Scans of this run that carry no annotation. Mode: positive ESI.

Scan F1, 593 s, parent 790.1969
605.549 [1.000] 604.551 [0.034] 604.529 [0.112] 603.543 [0.061] 575.503 [0.095] 551.497 [0.084] 545.457 [0.039] 493.428 [0.064] 264.269 [0.036] 185.073 [0.068]
184.074 [0.632] 125.001 [0.034]

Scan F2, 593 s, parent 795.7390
778.690 [0.104] 606.547 [0.231] 605.538 [0.164] 604.537 [0.084] 580.526 [0.171] 579.529 [0.183] 578.511 [0.980] 577.508 [0.936] 576.505 [0.371] 575.503 [0.067]
552.495 [0.132] 551.494 [0.143] 550.481 [0.583] 549.478 [0.566] 548.478 [0.259] 547.473 [0.049] 524.461 [0.267] 523.463 [0.416] 522.451 [0.948] 521.446 [1.000]
520.442 [0.499] 519.442 [0.123] 498.446 [0.492] 497.446 [0.756] 496.438 [0.734] 495.432 [0.522] 494.427 [0.277] 493.426 [0.098]

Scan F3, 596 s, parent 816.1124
577.526 [0.041] 549.491 [0.032] 545.455 [0.032] 543.439 [0.032] 185.075 [0.030] 184.073 [1.000]

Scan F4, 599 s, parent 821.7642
804.704 [0.339] 786.686 [0.061] 606.542 [0.158] 605.541 [0.142] 604.534 [0.216] 603.522 [0.104] 580.525 [0.096] 579.526 [0.110] 578.518 [0.450] 577.510 [0.464]
576.507 [0.909] 575.497 [0.525] 574.493 [0.167] 552.501 [0.076] 551.496 [0.124] 550.487 [1.000] 549.480 [0.741] 548.472 [0.870] 547.466 [0.731] 546.464 [0.223]
526.478 [0.114] 525.478 [0.181] 524.470 [0.421] 523.466 [0.354] 522.455 [0.642] 521.451 [0.392] 520.444 [0.168] 519.436 [0.057]

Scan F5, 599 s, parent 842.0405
825.731 [0.052] 825.699 [0.104] 603.550 [0.067] 599.506 [0.089] 597.493 [0.088] 587.496 [0.088] 577.521 [0.141] 575.504 [0.646] 575.472 [0.043] 573.480 [0.216]
571.470 [0.151] 569.448 [0.173] 552.496 [0.106] 550.499 [0.064] 549.488 [0.127] 547.477 [0.254] 545.449 [0.176] 543.473 [0.042] 543.438 [0.190] 521.472 [0.062]
422.458 [0.074] 264.278 [0.103] 184.073 [1.000] 121.104 [0.040]

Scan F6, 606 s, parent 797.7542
780.704 [0.032] 617.610 [0.074] 580.530 [0.334] 579.525 [0.307] 578.523 [0.123] 554.507 [0.056] 553.508 [0.065] 552.495 [0.564] 551.494 [0.622] 550.490 [0.260]
549.494 [0.070] 526.478 [0.325] 525.480 [0.385] 524.466 [0.874] 523.462 [1.000] 522.457 [0.476] 521.458 [0.105] 498.450 [0.176] 497.445 [0.350] 496.443 [0.218]
495.430 [0.077]

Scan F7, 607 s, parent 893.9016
890.978 [0.064] 879.731 [0.059] 877.720 [0.084] 876.795 [0.158] 876.770 [0.089] 876.712 [0.079] 828.672 [0.096] 825.701 [0.110] 806.579 [0.047] 623.517 [0.066]
620.528 [0.116] 619.528 [0.074] 605.547 [0.049] 604.540 [0.090] 602.513 [0.057] 594.520 [0.049] 594.503 [0.057] 578.541 [0.048] 578.524 [0.158] 576.515 [0.104]
549.486 [0.380] 548.477 [0.047] 524.487 [0.072] 311.247 [0.059] 116.143 [0.080] 90.124 [0.061] 89.117 [0.362] 88.113 [1.000]

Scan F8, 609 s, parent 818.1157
801.673 [0.398] 730.544 [0.127] 633.587 [0.430] 603.577 [0.058] 603.533 [0.086] 602.509 [0.058] 601.505 [0.115] 577.514 [0.084] 575.511 [0.126] 575.490 [0.042]
573.509 [0.112] 573.477 [0.084] 551.506 [0.303] 547.487 [0.586] 545.444 [0.053] 521.480 [0.107] 521.451 [0.241] 519.445 [0.133] 186.086 [0.112] 185.078 [0.295]
184.072 [1.000]

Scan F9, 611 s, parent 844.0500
842.056 [0.031] 827.741 [0.198] 659.586 [0.313] 599.501 [0.143] 577.525 [0.127] 575.511 [0.178] 575.479 [0.076] 573.497 [0.102] 573.471 [0.203] 571.464 [0.152]
547.465 [0.410] 184.072 [1.000]

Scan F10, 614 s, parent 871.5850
868.985 [0.135] 855.750 [0.263] 854.726 [0.654] 837.731 [0.054] 836.721 [0.112] 686.635 [0.120] 604.539 [0.108] 603.536 [0.102] 602.527 [0.077] 601.514 [0.330]
600.507 [0.610] 599.504 [0.542] 598.492 [0.355] 597.503 [0.104] 597.479 [0.128] 577.520 [0.153] 576.502 [0.427] 575.500 [0.586] 574.492 [1.000] 573.489 [0.687]
572.505 [0.050] 572.470 [0.188] 571.464 [0.167] 550.496 [0.168] 549.485 [0.083] 524.475 [0.080] 313.274 [0.069] 184.073 [0.299]

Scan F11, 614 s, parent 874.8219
871.986 [0.072] 857.747 [0.974] 856.746 [0.055] 839.741 [0.147] 689.641 [0.043] 605.540 [0.048] 604.538 [0.041] 603.524 [0.560] 602.521 [0.488] 601.509 [0.876]
600.505 [0.788] 599.503 [0.312] 579.524 [0.273] 578.520 [0.265] 577.508 [0.963] 576.504 [1.000] 575.496 [0.831] 574.490 [0.606] 573.487 [0.233] 339.285 [0.030]
314.277 [0.033] 313.274 [0.034] 264.240 [0.055] 263.237 [0.071] 262.225 [0.034] 261.221 [0.042]

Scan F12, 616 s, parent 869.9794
853.736 [0.249] 853.710 [0.200] 852.699 [0.203] 851.800 [0.112] 851.761 [0.295] 851.731 [0.428] 782.573 [0.161] 684.603 [0.126] 602.533 [0.130] 601.513 [0.834]
599.500 [1.000] 598.456 [0.170] 597.497 [0.208] 597.475 [0.153] 591.535 [0.161] 589.517 [0.216] 587.506 [0.550] 575.518 [0.138] 575.491 [0.285] 573.486 [0.983]
572.468 [0.236] 571.459 [0.178] 570.454 [0.143] 563.492 [0.108] 561.484 [0.142] 513.451 [0.109] 261.224 [0.151] 184.073 [0.632]

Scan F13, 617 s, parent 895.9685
879.736 [0.171] 878.738 [0.048] 836.626 [0.060] 712.626 [0.054] 623.500 [0.500] 601.513 [0.038] 599.499 [0.150] 598.499 [0.035] 597.486 [0.068] 575.504 [0.034]
551.500 [1.000] 550.490 [0.055] 549.492 [0.042] 313.275 [0.043] 311.238 [0.066] 293.225 [0.034] 184.071 [0.040] 88.113 [0.034]

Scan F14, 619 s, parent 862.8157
860.019 [0.054] 845.749 [0.437] 827.739 [0.063] 605.541 [0.073] 604.537 [0.057] 603.525 [0.575] 602.522 [0.420] 601.518 [0.100] 591.524 [0.366] 590.522 [0.282]
589.510 [0.933] 588.507 [0.704] 587.503 [0.203] 579.523 [0.098] 578.523 [0.078] 577.510 [0.862] 576.506 [0.734] 575.499 [0.451] 574.490 [0.194] 573.489 [0.049]
567.522 [0.031] 565.510 [1.000] 564.507 [0.943] 563.497 [0.912] 562.490 [0.609] 561.487 [0.203] 264.240 [0.032] 263.237 [0.047]

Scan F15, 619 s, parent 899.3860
896.908 [0.044] 882.761 [0.571] 881.758 [0.300] 864.750 [0.083] 863.749 [0.040] 626.522 [0.166] 625.518 [0.192] 604.537 [0.269] 603.534 [0.359] 602.521 [0.629]
601.517 [1.000] 600.506 [0.593] 599.502 [0.906] 598.491 [0.081] 597.487 [0.100] 578.522 [0.177] 577.518 [0.236] 576.506 [0.096] 575.503 [0.131] 551.502 [0.040]
339.289 [0.063] 337.273 [0.031] 313.272 [0.030] 265.252 [0.030] 263.237 [0.042] 261.222 [0.044]

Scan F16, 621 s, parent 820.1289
634.592 [0.269] 634.567 [0.269] 575.508 [0.640] 549.497 [1.000] 547.468 [0.832] 523.475 [0.244] 521.469 [0.244] 263.239 [0.115] 184.070 [0.145]

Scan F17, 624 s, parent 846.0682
829.715 [0.111] 828.730 [0.221] 661.607 [0.074] 603.519 [0.142] 589.501 [0.070] 577.525 [0.092] 575.522 [0.046] 575.505 [0.276] 575.479 [0.069] 574.502 [0.115]
573.503 [0.115] 573.478 [0.219] 563.509 [0.068] 551.494 [0.045] 549.472 [0.203] 547.494 [0.045] 185.074 [0.065] 184.073 [1.000]

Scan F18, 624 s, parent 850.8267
833.744 [0.052] 605.540 [0.051] 604.533 [0.041] 579.524 [0.227] 578.520 [0.194] 577.509 [1.000] 576.505 [0.873] 575.501 [0.284] 553.509 [0.368] 552.506 [0.359]
551.496 [0.314] 550.489 [0.195] 549.487 [0.077]

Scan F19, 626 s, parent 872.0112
855.762 [0.111] 854.744 [0.066] 854.722 [0.407] 687.603 [0.127] 686.634 [0.119] 603.526 [0.064] 601.516 [0.211] 600.518 [0.135] 600.502 [0.171] 599.503 [0.281]
599.477 [0.115] 598.495 [0.162] 577.521 [0.145] 576.495 [0.256] 575.496 [0.505] 575.457 [0.047] 574.486 [0.496] 573.529 [0.139] 573.480 [0.329] 572.484 [0.116]
572.464 [0.070] 185.072 [0.069] 184.072 [1.000]

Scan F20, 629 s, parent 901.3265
884.777 [0.150] 883.773 [0.356] 865.763 [0.062] 627.534 [0.130] 605.546 [0.120] 604.538 [0.245] 603.531 [0.843] 602.522 [0.324] 601.516 [1.000] 600.508 [0.086]
599.502 [0.406] 577.518 [0.104] 575.502 [0.047] 339.290 [0.066] 265.253 [0.057] 263.237 [0.064]

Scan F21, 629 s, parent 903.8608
900.926 [0.047] 886.787 [0.481] 885.782 [0.031] 868.774 [0.068] 630.548 [0.067] 629.543 [0.057] 608.561 [0.034] 607.556 [0.048] 606.544 [0.474] 605.541 [0.571]
604.533 [1.000] 603.528 [0.943] 602.521 [0.602] 601.514 [0.291] 600.506 [0.094] 579.525 [0.040] 578.520 [0.051] 577.514 [0.033] 265.251 [0.032]

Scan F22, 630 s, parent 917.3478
917.344 [1.000] 900.801 [0.024] 899.796 [0.038] 620.553 [0.017] 619.557 [0.082] 618.552 [0.098] 617.541 [0.128] 616.537 [0.064] 614.893 [0.023] 613.891 [0.294]
612.885 [0.523] 611.881 [0.042] 606.539 [0.019] 605.551 [0.016] 604.531 [0.042] 603.526 [0.093] 602.525 [0.053] 601.517 [0.052] 59.063 [0.039]

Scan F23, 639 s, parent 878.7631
876.001 [0.044] 861.782 [0.118] 607.555 [0.066] 606.552 [0.057] 605.541 [0.881] 604.538 [0.811] 603.534 [0.287] 581.540 [0.228] 580.537 [0.221] 579.524 [0.997]
578.521 [1.000] 577.515 [0.653] 576.506 [0.311] 575.503 [0.099]

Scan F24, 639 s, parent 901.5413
884.776 [0.233] 604.537 [0.524] 603.534 [0.387] 602.523 [1.000] 601.519 [0.683] 600.507 [0.057] 599.505 [0.033]

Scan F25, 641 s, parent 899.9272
882.764 [0.573] 864.752 [0.042] 626.516 [0.048] 604.538 [0.107] 603.530 [0.111] 602.522 [1.000] 601.519 [0.597] 600.505 [0.780] 599.500 [0.356] 578.524 [0.077]
577.520 [0.046]

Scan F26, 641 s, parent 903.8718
900.935 [0.094] 886.791 [0.505] 868.781 [0.074] 630.552 [0.157] 629.549 [0.064] 606.549 [0.556] 606.153 [0.037] 605.548 [0.476] 604.534 [1.000] 603.531 [0.955]
602.519 [0.652] 601.516 [0.520] 578.521 [0.077] 577.518 [0.041] 576.506 [0.067] 575.502 [0.036] 341.305 [0.032] 340.293 [0.033] 339.289 [0.060] 266.256 [0.035]
265.252 [0.070] 263.237 [0.060]

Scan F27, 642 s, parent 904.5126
887.798 [0.146] 886.794 [0.070] 631.559 [0.035] 630.553 [0.043] 607.555 [0.233] 606.552 [0.427] 605.541 [0.556] 604.536 [1.000] 603.530 [0.679] 602.521 [0.479]
601.518 [0.217] 265.252 [0.033]

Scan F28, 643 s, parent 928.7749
925.868 [0.083] 911.803 [0.773] 893.794 [0.154] 655.564 [0.089] 633.582 [0.051] 631.562 [0.677] 629.547 [1.000] 627.532 [0.527] 605.547 [0.394] 603.531 [0.653]
601.516 [0.684] 599.502 [0.128] 577.517 [0.058] 339.289 [0.069] 291.268 [0.030] 289.252 [0.054] 265.252 [0.051] 263.237 [0.056]

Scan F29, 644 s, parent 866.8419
849.768 [0.032] 607.557 [0.085] 606.555 [0.060] 593.540 [1.000] 592.537 [0.873] 591.530 [0.243] 581.541 [0.067] 580.539 [0.065] 579.524 [0.860] 578.521 [0.745]
577.517 [0.248] 567.523 [0.657] 566.519 [0.657] 565.512 [0.402] 564.506 [0.165] 563.504 [0.061] 553.510 [0.050] 552.503 [0.052] 551.497 [0.049]

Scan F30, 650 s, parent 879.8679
877.016 [0.057] 862.793 [0.083] 608.565 [0.031] 606.553 [1.000] 605.549 [0.736] 580.536 [0.852] 579.533 [0.661] 578.521 [0.973] 577.517 [0.747] 265.253 [0.038]

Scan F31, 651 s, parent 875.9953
858.763 [0.191] 690.647 [0.164] 604.536 [0.219] 603.534 [0.248] 602.522 [0.844] 601.518 [0.371] 578.522 [0.659] 577.519 [0.566] 576.507 [1.000] 575.503 [0.533]

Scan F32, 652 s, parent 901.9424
884.775 [0.228] 604.537 [0.528] 603.533 [0.375] 602.521 [1.000] 601.517 [0.551] 600.504 [0.044] 184.073 [0.034]

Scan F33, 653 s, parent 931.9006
928.877 [0.080] 914.823 [0.469] 896.814 [0.064] 658.584 [0.083] 657.579 [0.036] 634.583 [0.492] 633.585 [0.313] 632.566 [1.000] 631.563 [0.753] 630.552 [0.597]
629.549 [0.411] 606.551 [0.411] 605.550 [0.272] 604.535 [0.759] 603.532 [0.608] 602.521 [0.365] 601.518 [0.231] 576.506 [0.053] 575.502 [0.033] 265.253 [0.043]

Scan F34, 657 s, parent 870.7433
870.743 [1.000] 853.729 [0.080] 685.618 [0.016] 603.529 [0.009] 601.518 [0.013] 599.501 [0.108] 597.485 [0.035] 583.539 [0.007] 582.543 [0.006] 575.505 [0.057]
573.485 [0.161] 571.473 [0.025] 549.481 [0.006] 263.238 [0.005] 261.222 [0.005] 184.073 [0.057]

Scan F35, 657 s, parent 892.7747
889.971 [0.032] 875.796 [0.046] 619.563 [0.637] 607.561 [0.059] 605.547 [0.889] 593.547 [0.956] 592.534 [0.034] 591.531 [1.000] 579.531 [0.119] 577.516 [0.534]

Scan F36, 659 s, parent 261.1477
201.061 [0.453] 200.059 [0.218] 141.001 [0.095] 99.972 [0.320] 98.974 [1.000]

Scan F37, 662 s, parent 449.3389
59.063 [1.000]

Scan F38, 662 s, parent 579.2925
579.290 [0.115] 301.139 [1.000]

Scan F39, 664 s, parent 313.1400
313.143 [0.347] 296.230 [0.130] 296.163 [0.099] 281.247 [0.108] 278.203 [0.048] 271.153 [0.094] 263.233 [0.047] 239.068 [0.033] 231.176 [0.065] 212.141 [0.042]
205.088 [0.294] 149.023 [0.961] 91.055 [1.000] 65.041 [0.052]

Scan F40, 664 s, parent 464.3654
464.369 [1.000] 431.077 [0.030] 343.007 [0.027] 102.130 [0.044] 88.115 [0.037] 74.098 [0.665]

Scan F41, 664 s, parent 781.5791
763.582 [0.142] 717.759 [0.107] 683.598 [0.139] 661.606 [0.171] 640.571 [0.336] 608.553 [0.295] 604.547 [0.098] 536.562 [0.185] 536.541 [0.123] 513.333 [0.120]
508.534 [0.150] 508.510 [0.195] 507.531 [0.165] 507.507 [0.180] 451.336 [0.113] 417.317 [0.081] 393.308 [0.407] 393.281 [0.303] 392.291 [0.519] 390.348 [0.079]
390.313 [1.000] 389.350 [0.079] 389.303 [0.762] 361.285 [0.076] 361.266 [0.076]

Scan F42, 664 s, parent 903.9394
886.794 [0.131] 606.551 [0.172] 605.546 [0.114] 604.536 [1.000] 603.533 [0.687] 602.521 [0.204] 601.517 [0.104]

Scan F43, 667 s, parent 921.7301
918.914 [0.056] 904.823 [0.079] 648.598 [0.442] 647.595 [0.174] 634.582 [0.143] 633.583 [0.074] 622.583 [0.963] 621.578 [0.499] 620.569 [1.000] 619.564 [0.519]
608.568 [0.050] 606.552 [0.881] 605.549 [0.441] 594.557 [0.052] 593.583 [0.046] 592.535 [0.099] 591.533 [0.054] 578.520 [0.336] 577.513 [0.218] 576.576 [0.244]
575.574 [0.139]

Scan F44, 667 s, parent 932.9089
929.878 [0.042] 915.836 [0.088] 661.612 [0.042] 659.596 [0.241] 635.595 [0.322] 633.579 [1.000] 632.567 [0.037] 631.564 [0.690] 605.548 [0.536] 603.533 [0.683]
577.518 [0.063] 575.503 [0.186]

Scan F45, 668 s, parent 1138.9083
1138.911 [1.000] 856.746 [0.028] 752.554 [0.249] 602.528 [0.013] 502.289 [0.343] 459.249 [0.031]

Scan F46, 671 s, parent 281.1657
281.164 [0.232] 207.091 [0.158] 206.087 [0.070] 205.085 [0.032] 151.027 [1.000] 150.026 [0.839] 149.022 [0.536] 123.033 [0.033] 122.033 [0.034] 121.026 [0.036]

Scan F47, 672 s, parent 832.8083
832.809 [1.000] 561.560 [0.069] 559.543 [0.403] 535.542 [0.616] 533.532 [0.100]

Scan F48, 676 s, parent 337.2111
337.215 [0.621] 279.087 [0.031] 254.135 [0.031] 59.063 [1.000]

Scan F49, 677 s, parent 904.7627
887.803 [0.079] 631.565 [0.059] 607.558 [0.063] 606.549 [0.037] 605.546 [1.000] 604.538 [0.358] 603.533 [0.656] 602.518 [0.043] 577.516 [0.058]

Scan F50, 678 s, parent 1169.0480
1169.039 [1.000] 1165.287 [0.006] 1152.011 [0.024] 1110.990 [0.010] 912.808 [0.006] 897.794 [0.011] 895.770 [0.145] 886.788 [0.011] 883.778 [0.007] 881.750 [0.023]
871.782 [0.066] 869.758 [0.167] 855.741 [0.006] 851.747 [0.010] 617.546 [0.009] 615.548 [0.012] 615.527 [0.020] 613.519 [0.027] 603.534 [0.041] 601.517 [0.065]
599.524 [0.008] 599.498 [0.008] 591.532 [0.011] 589.519 [0.021] 587.522 [0.008] 587.500 [0.014] 577.521 [0.017] 575.496 [0.022]

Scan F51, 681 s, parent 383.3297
383.328 [0.668] 301.139 [1.000]

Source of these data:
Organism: Mus musculus
Treatment: high-fat diet plus streptozotocin
Material: sciatic nerve
Time: 24 weeks of age
Strain: C57BL/6
Project: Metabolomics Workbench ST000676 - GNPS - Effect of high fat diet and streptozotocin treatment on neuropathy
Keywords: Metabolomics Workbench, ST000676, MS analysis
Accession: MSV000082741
